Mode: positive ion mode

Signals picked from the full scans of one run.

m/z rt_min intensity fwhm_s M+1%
775.4 66.05 2.2e5 45 -
907.3 66.05 2.0e5 13 -
664.9 66.05 1.9e5 70 -
646.9 66.05 1.9e5 23 -
680.8 66.05 1.9e5 94 -
758.5 66.10 3.7e5 53 -
656.4 66.10 3.2e5 48 -
759.7 66.10 3.1e5 23 -
747.8 66.10 3.0e5 13 -
648.4 66.10 2.9e5 50 -
624.1 66.10 2.8e5 59 -
619.9 66.10 2.8e5 51 -
573.2 66.10 2.8e5 45 -
651.5 66.10 2.6e5 21 -
790.7 66.10 2.6e5 26 -
591.8 66.10 2.5e5 37 -
655.1 66.10 2.2e5 16 -
647.3 66.10 2.2e5 31 -
547.4 66.10 2.2e5 13 -
575.0 66.10 2.1e5 21 -
869.7 66.10 2.0e5 20 -
493.7 66.10 2.0e5 72 -
726.3 66.10 2.0e5 42 -
793.2 66.10 1.9e5 26 -
934.6 66.10 1.9e5 11 -
581.4 66.14 4.2e5 53 46
606.3 66.14 3.9e5 53 -
596.4 66.14 3.8e5 47 -
746.1 66.14 3.7e5 24 -
638.2 66.14 3.5e5 69 -
812.4 66.14 2.7e5 21 -
580.2 66.14 2.6e5 18 -
375.3 66.14 2.2e5 56 -
774.3 66.14 2.2e5 59 -
617.4 66.14 2.2e5 13 -
683.4 66.14 2.0e5 93 -
512.0 66.14 1.8e5 61 -
649.4 66.19 3.1e5 18 66
783.7 66.19 2.8e5 26 -
813.5 66.19 2.8e5 72 -
631.0 66.19 2.6e5 45 -
1041.6 66.19 2.5e5 43 -
524.0 66.19 2.4e5 48 -
659.1 66.19 2.4e5 98 -
576.9 66.19 2.3e5 39 -
462.4 66.19 2.2e5 23 -
618.2 66.19 2.1e5 23 -
834.9 66.19 2.1e5 20 -
575.4 66.19 2.0e5 21 -
485.0 66.19 1.9e5 18 -
593.4 66.19 1.9e5 20 -
496.8 66.19 1.9e5 72 -
752.4 66.22 4.0e5 23 -
620.8 66.22 3.8e5 43 -
635.9 66.22 3.6e5 37 -
600.2 66.22 3.1e5 86 -
766.4 66.22 3.0e5 45 -
795.7 66.22 2.8e5 61 -
633.9 66.22 2.4e5 45 -
657.7 66.22 2.2e5 12 -
685.1 66.22 2.1e5 50 -
777.7 66.22 2.1e5 15 -
794.0 66.22 1.9e5 26 -
608.1 66.26 2.4e5 23 -
821.3 66.26 2.3e5 15 45
464.4 66.26 2.0e5 20 -
542.6 66.26 2.0e5 26 -
885.7 66.26 2.0e5 28 -
817.3 66.26 2.0e5 27 -
830.8 66.26 2.0e5 67 -
676.2 66.26 1.9e5 12 -
547.1 66.26 1.9e5 29 -
802.5 66.30 3.0e5 48 80
817.8 66.30 2.2e5 72 -
640.0 66.30 2.1e5 30 -
611.5 66.30 2.0e5 58 -
828.6 66.30 2.0e5 26 67
515.3 66.30 1.9e5 32 -
514.6 66.35 3.5e5 34 -
603.3 66.35 2.7e5 26 -
597.6 66.35 2.3e5 22 -
762.1 66.35 2.3e5 53 -
589.3 66.35 2.1e5 38 -
595.5 66.35 2.0e5 41 -
807.3 66.35 1.9e5 21 -
675.5 66.35 1.9e5 17 -
479.5 66.35 1.9e5 21 -
607.1 66.39 2.6e5 70 -
553.1 66.39 2.2e5 38 -
426.3 66.39 2.0e5 59 -
519.9 66.44 3.9e5 40 -
649.0 66.44 2.7e5 25 -
779.8 66.44 2.6e5 72 -
755.1 66.44 2.2e5 35 -
731.9 66.44 2.0e5 45 -
456.9 66.49 3.2e5 71 -
620.0 66.49 2.7e5 25 -
640.5 66.49 2.6e5 33 -
590.0 66.49 2.2e5 46 -
400.0 66.49 2.0e5 53 -
585.6 66.54 3.2e5 22 -
766.8 66.54 2.5e5 35 -
588.5 66.54 2.4e5 45 -
556.4 66.54 2.4e5 25 -
503.2 66.54 2.3e5 11 -
681.4 66.58 2.1e5 38 -
462.0 66.58 2.0e5 47 -
647.9 66.58 2.0e5 17 -
624.6 66.63 3.5e5 27 -
572.0 66.63 2.7e5 17 -
609.5 66.63 2.5e5 38 -
618.6 66.63 2.3e5 22 -
725.0 66.63 2.0e5 33 -
649.8 66.63 2.0e5 39 -
554.6 66.67 2.5e5 17 -
574.2 66.67 2.4e5 22 -
758.4 66.67 2.2e5 43 -
610.5 66.67 2.0e5 35 -
583.4 66.67 1.9e5 51 -
584.0 66.72 2.2e5 33 -
544.9 66.72 2.2e5 19 -
765.3 66.72 2.0e5 86 -
669.0 66.77 2.6e5 43 -
573.6 66.77 2.5e5 36 -
575.8 66.81 3.2e5 19 -
617.7 66.81 2.6e5 40 -
458.8 66.81 2.3e5 33 -
570.4 66.86 4.2e5 20 -
567.4 66.86 2.3e5 63 -
537.2 66.86 2.0e5 106 -
670.1 66.90 2.1e5 34 -
644.9 66.90 2.0e5 48 -
635.3 66.90 1.9e5 37 -
576.1 67.00 2.6e5 29 -
752.5 67.00 1.9e5 32 -
587.1 67.05 2.5e5 56 -
543.4 67.05 2.2e5 32 -
459.1 67.10 2.6e5 41 -
746.5 67.10 2.2e5 21 -
476.0 67.10 2.0e5 51 -
614.1 67.15 2.0e5 32 -
634.3 67.19 2.9e5 69 -
467.4 67.19 2.6e5 44 -
586.2 67.24 3.2e5 26 -
763.6 67.24 2.8e5 49 47
781.7 67.24 2.1e5 53 57
631.5 67.24 2.0e5 77 -
666.0 67.29 2.1e5 17 -
554.8 67.29 2.0e5 50 -
674.9 67.34 2.0e5 52 -
537.6 67.34 2.0e5 32 -
589.8 67.44 1.9e5 46 -
971.2 67.58 3.1e5 35 -
779.6 67.58 3.0e5 35 51
743.0 67.58 2.2e5 12 -
665.7 67.63 2.2e5 27 -
779.2 67.73 3.3e5 53 -
752.1 67.78 2.1e5 62 -
742.7 67.83 2.2e5 15 -
585.8 67.93 2.1e5 33 -
631.7 68.13 2.1e5 15 -
563.2 68.23 2.2e5 44 -
472.5 68.23 2.1e5 103 -
625.9 68.23 2.0e5 39 -
766.6 68.32 4.2e5 74 -
529.4 68.32 2.2e5 35 -
767.2 68.43 2.8e5 33 -
526.8 68.48 3.8e5 18 -
523.3 68.48 2.1e5 41 -
630.1 68.48 1.9e5 44 -
571.1 68.48 1.9e5 47 -
829.3 68.48 1.8e5 47 -
584.6 68.53 2.7e5 83 -
629.3 68.53 2.2e5 53 -
609.9 68.53 2.0e5 15 -
527.3 68.57 3.3e5 53 -
600.2 68.57 2.9e5 44 -
523.6 68.57 2.9e5 41 -
631.2 68.57 2.5e5 79 -
820.7 68.57 2.4e5 35 73
599.2 68.62 3.4e5 77 -
758.4 68.62 2.6e5 35 -
615.1 68.62 2.6e5 17 -
575.9 68.67 2.0e5 88 -
633.7 68.77 2.0e5 51 -
587.9 68.81 2.4e5 17 -
617.8 68.81 2.2e5 41 -
639.9 68.81 2.0e5 32 -
595.7 68.81 1.8e5 40 -
759.2 68.86 2.5e5 28 -
608.9 68.86 2.3e5 43 -
479.7 68.86 2.2e5 55 -
760.6 68.86 2.0e5 40 -
623.1 68.86 1.9e5 46 -
854.7 68.91 4.0e5 32 50
996.8 68.91 2.4e5 31 -
761.3 68.96 2.8e5 23 -
620.3 68.96 2.0e5 26 -
489.5 69.06 2.5e5 58 -
480.9 69.06 2.2e5 44 -
763.8 69.11 2.4e5 35 -
786.5 69.16 3.3e5 57 -
764.9 69.16 2.6e5 18 -
482.7 69.16 1.9e5 40 -
738.3 69.20 3.5e5 31 -
490.0 69.20 2.5e5 33 -
671.9 69.20 1.8e5 24 -
574.3 69.42 2.0e5 21 -
738.8 69.46 2.9e5 29 -
649.3 69.46 2.6e5 20 -
682.2 69.46 2.5e5 21 -
556.8 69.46 2.3e5 21 -
632.1 69.46 2.2e5 23 -
405.8 69.46 2.2e5 10 -
540.9 69.46 2.0e5 21 -
510.2 69.46 1.9e5 18 -
640.5 69.46 1.9e5 13 -
814.1 69.50 3.8e5 7 -
522.9 69.50 3.1e5 26 -
571.7 69.50 2.8e5 12 -
749.5 69.50 2.2e5 21 -
396.1 69.50 1.9e5 12 -
446.1 69.50 1.9e5 29 -
634.2 69.54 3.4e5 21 59
674.1 69.54 3.2e5 23 -
594.0 69.54 3.1e5 15 -
661.7 69.54 2.7e5 43 -
921.1 69.54 2.5e5 26 60
526.0 69.54 2.4e5 10 -
620.6 69.54 2.3e5 33 -
596.0 69.54 2.1e5 32 -
745.6 69.54 2.1e5 37 44
433.2 69.54 2.0e5 10 -
646.8 69.54 2.0e5 18 -
491.9 69.54 1.9e5 32 -
742.9 69.54 1.9e5 30 -
720.9 69.54 1.9e5 34 -
621.5 69.54 1.9e5 51 -
652.3 69.59 4.0e5 33 -
654.0 69.59 3.9e5 26 -
814.5 69.59 3.6e5 23 -
577.3 69.59 3.6e5 33 -
807.4 69.59 3.3e5 32 -
670.2 69.59 3.1e5 34 -
404.1 69.59 3.0e5 38 -
660.1 69.59 2.9e5 12 -
735.5 69.59 2.6e5 35 -
409.0 69.59 2.6e5 23 -
579.1 69.63 4.1e5 13 -
795.9 69.63 4.0e5 17 -
654.8 69.63 3.9e5 15 -
892.6 69.63 3.9e5 16 -
681.8 69.63 3.7e5 21 -
829.8 69.63 3.5e5 37 -
815.6 69.63 3.4e5 21 -
756.4 69.63 3.4e5 42 -
657.3 69.63 3.3e5 13 -
672.3 69.63 3.3e5 21 -
522.2 69.63 3.2e5 47 -
640.9 69.63 3.2e5 22 -
583.0 69.63 3.1e5 26 -
865.7 69.63 3.0e5 16 -
422.1 69.63 3.0e5 13 -
623.7 69.63 2.9e5 8 -
693.4 69.63 2.9e5 29 -
820.8 69.63 2.8e5 10 -
729.8 69.63 2.7e5 15 46
889.5 69.63 2.7e5 14 -
869.4 69.63 2.7e5 27 -
457.1 69.63 2.4e5 18 -
445.2 69.63 2.4e5 25 -
821.8 69.63 2.4e5 23 -
696.1 69.63 2.3e5 18 -
535.0 69.63 2.2e5 20 -
782.7 69.63 2.1e5 19 -
688.3 69.63 2.0e5 29 -
767.3 69.63 2.0e5 30 -
486.3 69.63 1.9e5 29 -
607.7 69.67 3.9e5 29 -
775.8 69.67 3.8e5 62 -
769.4 69.67 3.8e5 13 -
816.4 69.67 3.7e5 21 -
878.5 69.67 3.6e5 19 -
547.0 69.67 3.6e5 35 -
826.7 69.67 3.4e5 46 -
429.0 69.67 3.3e5 19 -
673.3 69.67 3.1e5 21 -
858.1 69.67 3.0e5 32 -
539.1 69.67 3.0e5 16 -
667.9 69.67 2.9e5 34 -
525.3 69.67 2.9e5 64 -
634.6 69.67 2.9e5 14 -
772.6 69.67 2.8e5 24 -
912.6 69.67 2.8e5 32 -
857.3 69.67 2.7e5 16 -
912.0 69.67 2.5e5 16 -
474.8 69.67 2.4e5 30 -
978.3 69.67 2.4e5 18 -
774.5 69.67 2.1e5 21 -
967.9 69.67 2.1e5 22 -
867.6 69.67 2.0e5 18 -
504.6 69.67 1.9e5 29 -
983.6 69.67 1.9e5 22 -
418.5 69.67 1.9e5 42 -
531.6 69.72 4.2e5 54 -
839.9 69.72 4.2e5 27 -
576.7 69.72 3.9e5 29 -
800.3 69.72 3.7e5 43 69
714.0 69.72 3.3e5 40 -
612.6 69.72 3.3e5 13 -
1129.7 69.72 3.0e5 43 71
594.5 69.72 3.0e5 28 -
809.1 69.72 2.9e5 14 -
844.7 69.72 2.8e5 32 56
691.1 69.72 2.6e5 38 -
431.1 69.72 2.6e5 19 -
703.5 69.72 2.4e5 17 -
432.4 69.72 2.4e5 21 -
545.2 69.72 2.4e5 43 -
1049.0 69.72 2.3e5 25 -
439.7 69.72 2.2e5 27 -
848.8 69.72 2.2e5 21 -
1006.5 69.72 2.1e5 40 -
930.1 69.72 2.1e5 38 -
719.3 69.72 2.0e5 28 66
837.3 69.72 1.9e5 27 -
548.1 69.77 4.2e5 33 -
818.6 69.77 4.2e5 35 61
820.4 69.77 4.0e5 23 -
699.8 69.77 3.9e5 17 55
549.1 69.77 3.7e5 55 -
599.8 69.77 3.6e5 52 -
691.5 69.77 3.5e5 23 -
643.7 69.77 3.3e5 26 -
638.3 69.77 3.3e5 43 -
641.4 69.77 3.3e5 33 -
727.8 69.77 3.1e5 16 -
831.0 69.77 3.0e5 30 -
663.4 69.77 2.9e5 27 -
877.9 69.77 2.9e5 22 -
724.6 69.77 2.8e5 16 -
659.7 69.77 2.7e5 18 -
711.4 69.77 2.7e5 20 -
686.3 69.77 2.6e5 22 -
797.6 69.77 2.6e5 60 -
880.2 69.77 2.6e5 24 -
690.7 69.77 2.5e5 48 -
717.5 69.77 2.3e5 23 -
864.9 69.77 2.2e5 30 -
949.0 69.77 2.2e5 33 -
908.8 69.77 2.2e5 35 -
400.9 69.77 2.0e5 23 -
628.4 69.81 4.2e5 18 -
868.4 69.81 3.8e5 14 61
603.8 69.81 3.8e5 43 -
804.8 69.81 3.8e5 30 -
568.2 69.81 3.7e5 45 -
546.0 69.81 3.7e5 16 -
658.9 69.81 3.3e5 38 -
409.7 69.81 3.0e5 63 -
785.0 69.81 3.0e5 38 -
760.0 69.81 2.9e5 43 -
871.3 69.81 2.9e5 32 -
834.6 69.81 2.8e5 24 -
710.2 69.81 2.8e5 33 -
794.0 69.81 2.7e5 32 -
495.3 69.81 2.6e5 21 -
617.7 69.81 2.5e5 22 -
864.1 69.81 2.4e5 68 -
743.9 69.81 2.4e5 45 -
458.9 69.81 2.0e5 28 -
395.2 69.86 4.1e5 28 -
418.0 69.86 4.0e5 30 -
844.1 69.86 3.9e5 23 -
835.5 69.86 3.9e5 23 -
852.6 69.86 3.8e5 40 -
788.3 69.86 3.6e5 18 -
722.0 69.86 3.5e5 30 -
624.4 69.86 3.4e5 15 -
686.9 69.86 3.3e5 48 -
636.4 69.86 3.1e5 85 -
621.0 69.86 3.1e5 58 -
408.5 69.86 3.0e5 55 -
895.0 69.86 3.0e5 14 75
554.2 69.86 2.9e5 40 -
792.6 69.86 2.8e5 25 -
442.2 69.86 2.8e5 14 -
855.3 69.86 2.6e5 19 -
1042.2 69.86 2.3e5 30 -
656.1 69.86 2.3e5 28 -
760.6 69.86 2.2e5 42 -
861.7 69.86 2.1e5 27 -
413.8 69.86 2.0e5 32 -
715.9 69.86 1.9e5 40 -
643.0 69.91 4.1e5 57 -
593.6 69.91 3.9e5 52 -
689.7 69.91 3.8e5 20 -
792.1 69.91 3.8e5 38 -
842.3 69.91 3.7e5 50 -
887.0 69.91 3.7e5 27 -
